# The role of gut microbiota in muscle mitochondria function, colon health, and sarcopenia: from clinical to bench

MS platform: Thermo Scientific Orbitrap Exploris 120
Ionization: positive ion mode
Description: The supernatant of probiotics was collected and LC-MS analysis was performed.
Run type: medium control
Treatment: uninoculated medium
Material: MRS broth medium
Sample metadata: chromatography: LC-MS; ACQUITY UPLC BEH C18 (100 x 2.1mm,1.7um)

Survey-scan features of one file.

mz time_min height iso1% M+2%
612.1 3.93 8.5e5 - -
400.7 3.93 7.6e5 - -
891.9 3.93 6.0e5 49 -
732.3 3.93 5.6e5 - -
744.3 3.93 5.3e5 - -
218.1 3.94 6.3e6 - -
348.1 3.94 6.0e6 11 -
276.2 3.94 5.5e6 - -
589.1 3.94 1.9e6 - -
180.1 3.94 1.6e6 - -
602.3 3.94 1.6e6 30 -
472.3 3.94 1.4e6 23 -
573.3 3.94 1.0e6 53 -
378.1 3.94 8.5e5 - -
731.9 3.94 7.9e5 27 -
535.2 3.94 7.2e5 - -
740.9 3.94 6.7e5 - -
742.8 3.94 6.4e5 - -
776.4 3.94 5.7e5 - -
303.1 3.96 7.6e6 - -
660.8 3.96 1.9e6 24 -
542.3 3.96 1.8e6 28 9
652.3 3.96 1.2e6 - -
652.8 3.96 8.7e5 - -
660.3 3.96 8.5e5 - -
232.1 3.96 7.8e5 - -
671.3 3.96 7.7e5 43 -
568.8 3.96 7.5e5 24 -
564.2 3.96 6.5e5 30 -
186.1 3.97 7.1e6 17 -
440.2 3.97 3.6e6 19 -
551.3 3.97 2.1e6 27 -
456.2 3.97 2.0e6 22 -
635.3 3.97 1.2e6 33 -
767.4 3.97 1.1e6 - -
686.3 3.97 1.1e6 - -
708.3 3.97 8.6e5 - -
589.3 3.97 8.0e5 - -
315.2 3.97 7.5e5 - -
169.1 3.97 7.0e5 - -
671.8 3.97 5.5e5 - -
360.7 3.98 1.4e6 - -
285.1 3.98 1.2e6 - -
639.3 3.98 1.2e6 53 -
360.2 3.98 1.1e6 - -
413.2 3.98 1.0e6 - -
709.4 3.98 9.9e5 - -
661.3 3.98 9.8e5 40 -
347.2 3.98 9.8e5 - -
786.3 3.98 7.0e5 63 -
487.3 3.98 5.4e5 - -
582.3 3.99 6.6e6 27 -
343.2 3.99 5.8e6 14 -
227.1 3.99 2.6e6 - -
723.4 3.99 1.9e6 - -
248.1 3.99 1.8e6 - -
729.3 3.99 1.6e6 - -
723.9 3.99 1.5e6 - -
725.8 3.99 1.2e6 39 -
714.9 3.99 1.1e6 - -
726.3 3.99 8.2e5 - -
861.9 3.99 6.8e5 57 -
631.3 3.99 6.8e5 - -
509.3 3.99 6.6e5 - -
690.3 3.99 5.8e5 - -
461.2 3.99 5.7e5 - -
670.3 3.99 5.4e5 - -
408.2 4.00 7.4e6 - -
235.1 4.00 1.7e6 - -
479.3 4.00 1.3e6 23 -
599.3 4.00 1.3e6 - -
868.4 4.00 1.3e6 52 17
398.2 4.00 9.6e5 21 -
715.4 4.00 7.8e5 - -
862.4 4.00 6.6e5 34 -
684.3 4.00 6.3e5 34 -
272.1 4.01 5.2e6 - -
544.8 4.01 4.0e6 23 -
545.3 4.01 2.4e6 17 12
274.1 4.01 1.9e6 - -
442.2 4.01 1.7e6 21 -
335.2 4.01 1.6e6 24 -
935.5 4.01 1.2e6 45 -
768.4 4.01 1.1e6 - -
325.0 4.01 1.1e6 - -
241.1 4.01 8.7e5 - -
501.2 4.01 7.8e5 - -
957.4 4.01 7.3e5 40 -
491.2 4.01 6.2e5 - -
486.2 4.01 6.0e5 - -
768.9 4.01 6.0e5 - -
310.1 4.02 8.4e6 11 3
556.3 4.02 6.6e6 26 -
612.3 4.02 3.0e6 32 -
897.4 4.02 2.6e6 53 -
897.9 4.02 2.6e6 21 -
527.3 4.02 2.5e6 - -
292.1 4.02 2.3e6 11 -
888.9 4.02 1.5e6 46 -
889.4 4.02 1.4e6 - -
531.2 4.02 1.3e6 24 -
736.4 4.02 1.2e6 38 -
899.9 4.02 1.2e6 54 -
900.4 4.02 1.2e6 - -
669.4 4.02 9.8e5 - -
329.2 4.02 8.9e5 - -
221.1 4.02 8.3e5 - -
397.3 4.02 6.8e5 - -
791.4 4.02 6.4e5 - -
346.2 4.02 6.2e5 - -
808.9 4.02 5.8e5 - -
476.3 4.02 5.6e5 - -
792.4 4.02 5.5e5 - -
389.2 4.03 6.8e6 18 -
610.3 4.03 6.7e6 32 -
434.2 4.03 2.3e6 - -
647.4 4.03 1.8e6 30 -
590.3 4.03 1.8e6 - -
699.4 4.03 1.6e6 35 -
699.9 4.03 1.2e6 - -
301.1 4.03 1.1e6 - -
691.3 4.03 7.9e5 47 -
588.3 4.03 7.5e5 - -
376.2 4.03 7.5e5 - -
626.3 4.03 7.0e5 - -
359.2 4.03 6.3e5 - -
377.2 4.03 5.8e5 - -
756.4 4.04 4.5e6 35 14
628.3 4.04 3.9e6 29 -
355.2 4.04 3.5e6 15 -
317.1 4.04 3.4e6 - -
262.1 4.04 2.4e6 - -
778.3 4.04 1.6e6 37 -
854.4 4.04 1.5e6 47 21
502.2 4.04 1.5e6 - -
374.2 4.04 1.0e6 - -
712.8 4.04 9.6e5 28 -
373.2 4.04 9.4e5 - -
713.3 4.04 7.2e5 - -
576.3 4.04 6.8e5 - -
721.4 4.04 5.9e5 38 -
363.1 4.04 5.5e5 - -
259.1 4.06 4.3e6 12 -
906.4 4.06 3.2e6 45 -
454.3 4.06 3.1e6 20 15
430.2 4.06 2.4e6 21 -
273.1 4.06 2.3e6 - -
231.1 4.06 2.0e6 - -
227.7 4.06 1.1e6 - -
575.3 4.06 1.0e6 - -
928.4 4.06 9.9e5 49 -
730.3 4.06 8.4e5 40 -
813.4 4.06 7.6e5 42 -
444.2 4.06 6.6e5 - -
576.8 4.06 5.4e5 - -
286.1 4.07 7.6e6 24 -
230.1 4.07 5.9e6 - -
740.4 4.07 4.4e6 33 -
837.5 4.07 3.6e6 42 12
213.1 4.07 3.0e6 9 -
446.2 4.07 2.4e6 - -
783.4 4.07 2.2e6 41 -
227.1 4.07 1.6e6 - -
187.1 4.07 1.4e6 - -
687.4 4.07 1.3e6 33 -
634.3 4.07 1.2e6 - -
414.2 4.07 8.3e5 44 -
170.0 4.07 7.9e5 - -
575.8 4.07 7.0e5 - -
536.3 4.07 6.4e5 - -
755.4 4.07 5.8e5 - -
805.4 4.07 5.3e5 - -
419.2 4.08 7.3e6 - -
370.7 4.08 7.0e6 9 -
436.2 4.08 5.5e6 17 -
248.2 4.08 3.3e6 - -
419.7 4.08 3.3e6 - -
371.2 4.08 2.4e6 - -
190.1 4.08 1.2e6 - -
681.3 4.08 1.0e6 32 -
403.2 4.08 8.8e5 - -
922.4 4.08 8.8e5 50 -
594.3 4.08 8.3e5 - -
872.5 4.08 7.5e5 - -
873.0 4.08 7.3e5 33 -
741.8 4.08 6.5e5 - -
671.3 4.08 5.3e5 - -
678.3 4.09 3.8e6 32 11
653.4 4.09 3.6e6 31 16
275.1 4.09 3.5e6 - -
844.4 4.09 1.9e6 49 -
315.2 4.09 1.5e6 27 -
591.3 4.09 6.6e5 - -
278.1 4.10 3.3e6 - -
296.1 4.10 3.2e6 - -
293.1 4.10 2.5e6 - -
342.1 4.10 2.0e6 - -
282.1 4.10 1.7e6 - -
632.3 4.10 1.1e6 - -
192.1 4.10 7.4e5 - -
264.1 4.10 6.4e5 - -
178.1 4.10 5.8e5 - -
381.1 4.11 3.6e6 20 13
191.1 4.11 2.9e6 - -
798.3 4.11 2.1e6 38 -
243.1 4.11 2.1e6 - -
667.4 4.11 1.4e6 37 -
361.2 4.11 1.3e6 - -
802.3 4.11 1.3e6 36 28
717.9 4.11 1.2e6 33 -
718.4 4.11 1.0e6 - -
464.2 4.11 7.8e5 - -
421.2 4.11 6.2e5 - -
244.1 4.12 4.0e6 - -
558.3 4.12 3.8e6 25 7
258.1 4.12 3.2e6 - -
724.4 4.12 2.7e6 33 5
724.9 4.12 2.3e6 - -
568.3 4.12 2.0e6 31 -
600.3 4.12 1.7e6 24 -
373.2 4.12 1.5e6 - -
517.2 4.12 1.1e6 - -
771.4 4.12 6.8e5 - -
707.8 4.12 6.8e5 43 -
634.8 4.12 6.3e5 - -
337.2 4.12 6.3e5 - -
773.4 4.12 6.0e5 - -
696.3 4.13 7.6e6 35 7
787.4 4.13 1.3e6 50 -
791.3 4.13 1.2e6 - -
382.7 4.13 1.1e6 - -
435.2 4.13 1.1e6 - -
780.9 4.13 9.6e5 - -
247.1 4.13 9.2e5 - -
532.8 4.13 8.8e5 - -
716.3 4.13 8.1e5 39 -
686.3 4.13 8.0e5 - -
458.2 4.13 8.0e5 27 -
403.7 4.13 7.5e5 - -
716.8 4.13 6.1e5 - -
329.2 4.15 6.2e6 14 16
572.3 4.15 2.7e6 28 -
386.2 4.15 2.6e6 - -
764.4 4.15 2.5e6 44 -
572.8 4.15 1.7e6 - -
446.2 4.15 1.5e6 - -
440.2 4.15 1.5e6 - -
375.2 4.15 1.4e6 - -
518.2 4.15 1.4e6 - -
411.2 4.15 1.4e6 - -
879.4 4.15 1.2e6 49 22
495.3 4.15 1.0e6 24 20
406.2 4.15 1.0e6 - -
440.7 4.15 7.1e5 - -
477.2 4.15 7.1e5 - -
583.3 4.15 6.8e5 - -
289.1 4.15 6.3e5 - -
395.7 4.15 5.8e5 - -
843.4 4.15 5.8e5 - -
1143.6 4.15 5.4e5 60 -
543.2 4.16 1.7e6 - -
584.3 4.16 1.7e6 - -
713.4 4.16 1.3e6 34 -
509.3 4.16 1.2e6 24 -
761.3 4.16 9.3e5 - -
772.9 4.16 8.5e5 - -
761.8 4.16 8.0e5 - -
376.2 4.16 6.7e5 - -
630.3 4.16 6.7e5 - -
555.2 4.16 6.5e5 - -
733.3 4.16 5.9e5 35 -
708.4 4.16 5.5e5 - -
221.6 4.16 5.4e5 - -
644.3 4.17 7.9e6 33 -
801.4 4.17 2.1e6 - -
683.3 4.17 1.9e6 - -
372.2 4.17 1.7e6 - -
420.2 4.17 1.3e6 - -
552.2 4.17 8.2e5 - -
304.1 4.17 6.6e5 - -
445.2 4.17 5.5e5 - -
574.2 4.18 4.3e6 - -
324.1 4.18 2.5e6 11 -
415.2 4.18 8.6e5 - -
112.1 4.18 8.1e5 - -
790.4 4.18 7.4e5 - -
574.8 4.18 6.6e5 - -
618.8 4.18 6.5e5 - -
537.3 4.18 5.7e5 - -
592.8 4.18 5.5e5 - -
581.8 4.19 5.4e6 21 -
661.3 4.19 5.2e6 32 11
582.3 4.19 3.7e6 - -
625.8 4.19 1.7e6 24 -
447.2 4.19 1.4e6 - -
499.1 4.19 1.3e6 29 -
1022.5 4.19 9.5e5 51 -
695.3 4.19 6.4e5 - -
306.2 4.19 5.9e5 - -
489.3 4.19 5.9e5 - -
918.4 4.19 5.9e5 49 -
694.8 4.19 5.3e5 - -
416.2 4.20 2.2e6 19 -
392.7 4.20 7.6e5 - -
488.8 4.20 7.4e5 - -
783.4 4.21 4.2e6 42 10
248.2 4.21 4.1e6 - -
455.7 4.21 1.8e6 - -
285.2 4.21 1.8e6 33 -
500.3 4.21 1.7e6 24 -
544.3 4.21 1.6e6 27 17
392.2 4.21 1.4e6 - -
322.2 4.21 1.1e6 - -
456.2 4.21 1.1e6 - -
639.3 4.21 1.1e6 - -
260.2 4.21 1.0e6 - -
451.7 4.21 1.0e6 - -
465.3 4.21 9.9e5 24 -
616.3 4.21 9.6e5 32 -
702.3 4.21 8.4e5 29 -
641.8 4.21 7.8e5 - -
835.4 4.21 7.3e5 46 -
809.4 4.21 6.8e5 - -
809.9 4.21 6.4e5 - -
800.9 4.21 6.0e5 - -
610.3 4.22 7.1e6 36 6
364.1 4.22 4.5e6 13 -
234.1 4.22 3.8e6 - -
471.3 4.22 2.0e6 48 -
334.2 4.22 1.9e6 - -
387.2 4.22 1.7e6 - -
290.1 4.22 1.5e6 - -
500.8 4.22 1.1e6 - -
656.3 4.22 9.8e5 62 -
152.1 4.22 9.1e5 - -
474.2 4.22 8.9e5 20 -
908.4 4.22 8.7e5 54 -
361.2 4.22 8.7e5 - -
608.3 4.22 8.1e5 51 -
551.3 4.22 7.0e5 - -
334.7 4.22 6.5e5 - -
656.8 4.22 6.4e5 - -
861.4 4.22 5.9e5 - -
420.7 4.22 5.8e5 - -
367.1 4.23 4.0e6 - -
788.4 4.23 3.5e6 41 -
774.4 4.23 1.7e6 35 -
632.3 4.23 1.3e6 30 -
469.2 4.23 1.2e6 - -
397.1 4.23 8.7e5 - -
573.3 4.23 8.6e5 - -
731.3 4.23 8.3e5 38 -
853.9 4.23 7.2e5 - -
701.4 4.23 6.1e5 - -
504.3 4.23 6.1e5 - -
675.3 4.23 5.7e5 - -
476.2 4.25 8.2e6 19 4
313.2 4.25 6.9e6 5 -
321.2 4.25 5.8e6 - -
780.4 4.25 4.1e6 43 -
687.3 4.25 2.2e6 34 10
313.7 4.25 2.1e6 - -
321.7 4.25 1.8e6 - -
999.5 4.25 1.1e6 46 -
388.2 4.25 8.8e5 - -
895.4 4.25 8.2e5 62 19
902.5 4.25 8.0e5 42 -
71.3 4.25 7.6e5 - -
805.9 4.25 6.7e5 - -
239.1 4.25 6.6e5 - -
487.2 4.25 5.4e5 - -
408.2 4.26 7.2e6 18 -
216.1 4.26 5.3e6 10 -
303.2 4.26 3.5e6 - -
261.2 4.26 2.1e6 - -
414.2 4.26 1.5e6 - -
628.8 4.26 1.5e6 26 -
238.0 4.26 1.4e6 - -
1010.4 4.26 1.1e6 66 -
629.3 4.26 1.1e6 - -
805.4 4.26 9.7e5 - -
926.4 4.26 8.8e5 42 24
840.4 4.26 8.6e5 51 -
304.2 4.27 4.2e6 - -
271.2 4.27 2.3e6 - -
403.7 4.27 1.3e6 - -
353.1 4.27 1.3e6 - -
720.3 4.27 1.3e6 33 -
517.2 4.27 1.1e6 - -
613.8 4.27 9.2e5 24 -
570.3 4.27 8.7e5 48 -
709.9 4.27 8.2e5 - -
424.2 4.27 7.8e5 - -
460.2 4.27 6.7e5 22 -
517.7 4.27 6.3e5 - -
386.2 4.27 6.1e5 - -
710.4 4.27 6.1e5 - -
526.3 4.28 8.6e6 32 5
349.1 4.28 3.2e6 - -
347.2 4.28 2.7e6 - -
